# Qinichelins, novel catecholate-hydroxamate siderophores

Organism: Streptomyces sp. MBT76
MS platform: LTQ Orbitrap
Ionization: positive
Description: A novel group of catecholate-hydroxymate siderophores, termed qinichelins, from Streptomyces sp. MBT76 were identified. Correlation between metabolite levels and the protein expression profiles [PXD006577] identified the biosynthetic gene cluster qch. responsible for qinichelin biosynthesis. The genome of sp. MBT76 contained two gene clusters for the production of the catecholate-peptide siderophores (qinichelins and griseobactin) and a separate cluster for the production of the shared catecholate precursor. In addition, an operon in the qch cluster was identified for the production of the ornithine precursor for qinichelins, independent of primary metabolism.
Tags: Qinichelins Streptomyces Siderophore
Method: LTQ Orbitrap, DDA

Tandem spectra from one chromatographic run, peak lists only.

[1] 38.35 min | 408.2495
391.280:6
391.240:4
367.269:100
323.159:6
269.185:6
244.173:4
243.169:14
212.175:9
195.148:4
166.085:14

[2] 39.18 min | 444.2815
427.254:12
426.317:15
426.154:21
402.209:10
401.000:10
400.989:19
307.008:13
289.187:100
272.160:12
193.852:17

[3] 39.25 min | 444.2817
426.318:34
426.155:100
400.973:24
400.175:22
382.165:41
356.149:28
306.996:18
289.187:98
272.161:13
193.854:20

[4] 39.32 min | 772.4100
755.402:61
642.317:73
641.314:58
624.307:45
555.285:61
554.282:61
537.275:69
536.271:75
416.259:58
415.255:100

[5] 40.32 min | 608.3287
591.322:5
590.318:15
444.254:13
443.250:100
380.182:24
329.226:5
328.223:42
229.155:4
215.103:6
211.144:7

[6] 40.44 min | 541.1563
523.145:8
409.114:100
365.124:13
365.088:7
347.077:22

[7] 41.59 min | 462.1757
444.165:5
429.178:100
428.170:78
418.186:7
385.188:19
384.180:4
357.157:5

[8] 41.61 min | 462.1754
444.165:6
429.178:100
428.170:78
418.186:7
385.188:18
384.181:3
357.157:5

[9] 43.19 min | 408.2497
402.211:9
400.984:16
390.237:19
323.158:24
307.004:14
261.180:10
243.169:100
193.846:16
166.085:37
120.080:9

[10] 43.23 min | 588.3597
570.346:23
542.351:9
475.273:6
458.266:6
457.263:100
360.211:27
342.237:51
229.153:7
229.117:14
211.143:8

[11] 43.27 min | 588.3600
570.349:23
542.355:8
475.276:5
457.266:100
360.213:28
342.239:51
314.244:5
229.155:8
229.118:13
211.144:8

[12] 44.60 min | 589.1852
571.174:21
547.174:5
461.146:10
460.142:99
442.132:8
428.166:6
427.162:65
426.155:100
408.144:10
382.165:16

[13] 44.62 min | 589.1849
571.174:22
547.174:5
461.145:8
460.142:100
442.132:8
428.167:5
427.162:64
426.155:97
408.144:11
382.165:15

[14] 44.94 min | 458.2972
441.271:9
429.089:10
415.140:16
414.137:62
399.114:14
398.106:39
397.130:11
396.126:41
289.187:100
272.161:15

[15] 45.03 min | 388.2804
370.268:35
289.211:32
275.159:19
272.204:10
271.200:100
257.185:26
130.086:9
114.127:71
100.111:9
97.101:13

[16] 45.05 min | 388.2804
370.267:33
289.209:34
275.158:18
271.199:100
257.184:26
253.189:10
130.085:10
114.126:81
100.111:10
97.100:14

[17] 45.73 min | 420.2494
402.236:19
323.158:6
273.179:11
255.169:100
227.174:23
166.085:14

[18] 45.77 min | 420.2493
402.235:18
323.157:5
273.178:11
255.168:100
227.173:23
166.085:13

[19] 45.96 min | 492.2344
474.221:64
458.227:100
457.219:35
350.170:12
338.146:26
322.151:35
277.154:13
265.154:10
185.091:23
166.086:19

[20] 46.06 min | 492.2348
474.221:73
458.227:100
457.219:34
374.242:12
350.170:13
338.146:22
322.151:38
265.154:11
185.091:24
166.086:17

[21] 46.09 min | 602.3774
584.359:26
556.365:7
545.774:6
471.276:100
400.977:7
360.209:24
356.251:46
306.999:6
229.116:11
225.158:8

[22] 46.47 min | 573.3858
461.146:35
460.142:100
444.165:15
442.149:3
429.089:8

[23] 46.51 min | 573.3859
461.146:24
460.142:100
444.165:15
442.149:4
429.089:5

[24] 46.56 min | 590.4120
548.178:9
545.759:6
461.146:24
460.142:7
429.089:14
428.158:6
427.158:100
426.155:40
400.967:6
193.845:5

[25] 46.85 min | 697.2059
679.196:23
654.219:16
653.216:100
427.162:43
426.155:27
383.173:29
382.165:13
368.149:20
340.154:25
338.139:15

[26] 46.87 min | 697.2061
679.196:24
654.219:17
653.216:100
427.162:43
426.155:27
383.173:29
382.165:13
368.149:20
340.154:25
338.139:15

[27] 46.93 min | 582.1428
564.132:10
512.137:19
498.121:16
457.118:100
456.111:82
428.116:66
414.100:19
412.121:32
395.119:10
386.106:28

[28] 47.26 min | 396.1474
396.146:21
379.119:48
378.135:8
362.112:3
361.109:100
319.116:10
317.119:5

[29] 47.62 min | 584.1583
566.142:40
540.163:41
535.100:15
509.085:71
458.122:100
428.166:16
427.158:27
426.150:45
414.133:73
382.125:24

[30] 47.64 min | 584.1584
566.148:40
540.168:42
510.093:16
509.090:73
459.130:16
458.127:100
427.162:29
426.155:45
414.137:74
382.129:26

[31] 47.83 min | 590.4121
572.178:31
461.146:100
460.142:23
443.135:3
429.089:5
428.166:29
427.158:74
426.155:24
409.147:9
383.168:8

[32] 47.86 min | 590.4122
572.178:27
462.148:6
462.138:6
461.145:100
460.142:33
428.166:34
427.159:84
426.155:32
409.147:10
383.168:9

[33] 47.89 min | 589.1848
572.178:11
571.174:21
461.145:42
460.142:100
442.132:5
428.166:16
427.160:66
426.155:77
408.144:10
382.165:12

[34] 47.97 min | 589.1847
571.174:23
460.142:100
442.132:4
427.162:34
426.155:75
408.144:9
382.165:10
377.102:3

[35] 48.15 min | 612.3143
595.306:29
594.303:100
429.224:4

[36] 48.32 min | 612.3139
595.306:25
594.303:100
429.224:4

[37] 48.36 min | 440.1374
440.138:4
422.127:9
404.116:5
394.132:100
387.090:4
377.106:24
376.122:48
359.095:7
358.111:6
315.105:4

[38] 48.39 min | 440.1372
422.127:9
404.116:4
395.135:4
394.132:100
387.090:4
377.106:24
376.122:47
359.095:8
358.111:6
315.105:4

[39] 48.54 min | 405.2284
402.238:24
400.986:27
346.181:19
307.964:17
307.021:13
307.006:20
306.991:13
203.117:100
193.846:31
178.216:14

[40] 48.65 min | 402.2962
385.231:31
384.282:31
307.939:10
306.990:15
289.210:22
289.173:19
271.199:100
226.164:16
193.845:18
114.126:40

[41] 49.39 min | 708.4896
691.463:100
651.538:7
649.534:9
634.244:10
545.788:11
429.089:15
402.225:8
400.988:11
307.006:8
193.847:9

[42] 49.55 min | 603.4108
559.384:34
545.787:19
515.357:30
491.285:100
460.143:25
429.089:23
400.987:20
321.243:54
277.216:59
193.848:22

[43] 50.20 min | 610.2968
592.288:11
591.303:6
444.235:100
429.089:7
419.240:96
418.256:63
400.971:3
298.151:8

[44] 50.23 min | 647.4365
634.183:37
603.409:20
545.772:25
535.311:34
429.089:100
400.975:28
321.242:21
306.997:24
277.216:43
193.847:28

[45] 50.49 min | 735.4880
691.454:82
649.481:27
647.429:58
634.204:36
623.356:81
429.083:57
400.955:30
321.238:56
277.213:100
193.846:26

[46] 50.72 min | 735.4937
651.527:17
649.535:22
634.317:34
545.781:26
429.089:100
402.220:17
402.210:18
400.983:28
307.003:23
193.849:29

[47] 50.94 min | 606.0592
547.496:16
545.812:17
526.102:100
493.290:15
429.089:71
402.242:17
401.005:21
400.991:16
307.967:14
193.847:19

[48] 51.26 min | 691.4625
651.515:19
649.527:34
634.199:26
547.455:18
545.783:29
429.089:100
402.211:16
400.984:38
307.003:27
193.850:27

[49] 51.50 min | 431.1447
414.117:65
413.133:100
396.106:31
395.122:14
386.122:11
385.138:4
302.101:4
285.075:19
267.064:9
243.064:5

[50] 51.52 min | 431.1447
415.119:9
414.116:100
413.132:89
396.105:19
395.120:9
386.121:15
285.074:16
267.064:9
243.064:12
193.844:9

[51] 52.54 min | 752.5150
737.482:16
736.479:100
735.476:34
692.454:4
624.356:5
321.237:3
278.215:3
277.212:5

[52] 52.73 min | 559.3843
515.354:16
471.328:16
447.255:100
403.229:9
359.204:12
321.240:24
277.214:72
255.157:7
235.131:9
233.188:8

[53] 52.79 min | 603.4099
559.378:27
515.352:24
491.279:100
429.084:18
403.228:11
321.239:44
299.182:13
277.213:59
233.187:13
193.846:11

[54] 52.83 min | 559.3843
545.804:20
515.358:17
447.259:100
429.089:34
401.000:23
321.243:21
307.015:20
277.216:54
193.847:17
178.222:19

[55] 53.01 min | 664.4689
651.489:7
649.515:6
647.428:100
634.194:11
545.796:6
429.083:19
402.195:7
400.993:7
400.978:7
193.843:11

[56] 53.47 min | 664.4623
651.526:17
649.521:30
647.430:100
634.339:26
545.778:27
429.084:71
400.981:33
307.002:22
193.845:29
178.215:16

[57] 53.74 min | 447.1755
431.149:25
430.146:100
429.162:23
402.151:7
384.141:3
319.115:6
318.131:4
302.108:4
301.104:18

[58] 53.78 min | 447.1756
431.145:24
430.142:100
429.158:23
402.148:7
384.137:4
319.112:7
318.128:5
302.105:5
301.102:19

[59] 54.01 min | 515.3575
471.331:5
429.089:9
403.233:100
400.987:6
321.243:30
315.180:7
277.216:18
233.190:5
209.117:8
193.850:6

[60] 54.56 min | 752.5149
735.489:100
649.523:8
634.122:10
623.363:4
545.780:10
429.089:13
402.190:4
400.982:10
307.927:5
307.002:8

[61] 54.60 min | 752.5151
735.489:100
651.494:5
649.526:14
634.204:17
623.363:6
545.782:14
429.089:18
402.202:6
400.983:16
307.003:12

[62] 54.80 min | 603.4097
559.376:30
515.351:25
491.278:100
429.083:18
403.227:13
400.972:17
321.238:52
306.995:13
277.213:54
233.187:16

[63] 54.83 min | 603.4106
559.384:29
545.771:14
515.358:26
491.285:100
429.089:34
403.232:15
400.976:15
321.243:58
277.216:66
193.850:18

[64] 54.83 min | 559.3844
515.358:19
471.332:15
447.259:100
429.089:11
403.232:8
359.207:13
321.243:23
277.216:70
235.133:9
193.849:7

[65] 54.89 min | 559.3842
545.796:18
545.775:16
447.259:100
429.088:45
400.993:23
400.980:16
321.243:26
307.011:17
277.216:71
193.850:23

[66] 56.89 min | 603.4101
559.380:31
545.744:14
515.354:29
491.281:100
403.229:13
400.956:15
321.240:50
277.214:54
233.188:12
193.849:14

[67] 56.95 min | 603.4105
559.380:41
545.767:22
515.354:31
491.281:100
400.972:23
321.240:54
306.995:15
277.214:68
233.188:17
193.850:25

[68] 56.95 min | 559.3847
547.442:16
545.768:15
515.354:20
447.256:100
402.202:15
400.973:19
359.204:16
321.241:29
277.214:82
193.850:19

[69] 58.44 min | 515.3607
427.302:5
403.230:100
400.988:12
321.240:29
307.007:8
277.214:17
233.188:5
209.116:5
193.854:8
178.217:6

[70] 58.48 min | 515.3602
403.230:100
402.238:6
400.986:9
321.241:30
315.178:7
307.005:7
277.215:23
209.116:7
193.855:8
178.216:5

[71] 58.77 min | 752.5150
735.484:100
651.558:8
649.519:13
634.051:14
547.488:8
545.776:12
402.237:9
400.979:14
307.000:12
271.945:6
